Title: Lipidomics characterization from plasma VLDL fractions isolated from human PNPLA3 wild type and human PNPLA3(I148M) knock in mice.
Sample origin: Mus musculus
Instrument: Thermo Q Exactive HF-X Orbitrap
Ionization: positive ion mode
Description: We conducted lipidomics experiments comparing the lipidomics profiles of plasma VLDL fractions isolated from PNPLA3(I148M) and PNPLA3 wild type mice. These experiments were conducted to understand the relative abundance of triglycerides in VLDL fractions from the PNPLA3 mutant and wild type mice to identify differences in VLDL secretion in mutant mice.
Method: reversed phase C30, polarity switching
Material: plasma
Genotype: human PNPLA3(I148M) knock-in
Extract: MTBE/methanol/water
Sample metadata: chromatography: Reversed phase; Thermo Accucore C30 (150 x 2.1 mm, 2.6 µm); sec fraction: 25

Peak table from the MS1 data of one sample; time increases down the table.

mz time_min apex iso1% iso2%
744.6745 13.96 2.4e5 - -
771.6092 13.96 2.3e5 - -
212.1758 13.96 1.6e5 - -
246.1206 13.96 1.4e5 - -
700.5286 13.98 3.0e5 - -
751.6332 13.98 2.8e5 - -
339.1775 13.98 2.2e5 - -
757.6227 13.98 1.9e5 - -
221.1760 13.98 1.9e5 - -
717.6142 13.98 1.9e5 - -
306.0313 13.98 1.7e5 - -
790.5898 13.98 1.6e5 - -
309.2035 13.98 1.5e5 - -
248.1242 13.98 1.5e5 - -
828.6128 13.98 1.5e5 - -
756.5524 13.99 5.8e5 - -
726.5443 13.99 3.9e5 44 -
858.5899 13.99 2.9e5 - -
374.3031 13.99 2.6e5 - -
577.5675 13.99 2.3e5 - -
798.7213 13.99 1.8e5 - -
257.1607 13.99 1.8e5 - -
431.2174 13.99 1.7e5 - -
443.1827 13.99 1.6e5 - -
775.6958 13.99 1.6e5 - -
215.1755 13.99 1.4e5 - -
726.6919 13.99 1.4e5 - -
432.2808 14.01 1.9e5 - -
601.4726 14.01 1.8e5 - -
279.1815 14.01 1.7e5 - -
766.7190 14.01 1.6e5 - -
315.1225 14.01 1.5e5 - -
275.1235 14.02 2.8e5 - -
309.1306 14.02 1.9e5 - -
408.3318 14.02 1.5e5 - -
288.9218 14.04 2.1e5 - -
244.1405 14.04 1.9e5 - -
265.2387 14.04 1.8e5 - -
546.2853 14.04 1.4e5 - -
353.1933 14.04 1.4e5 - -
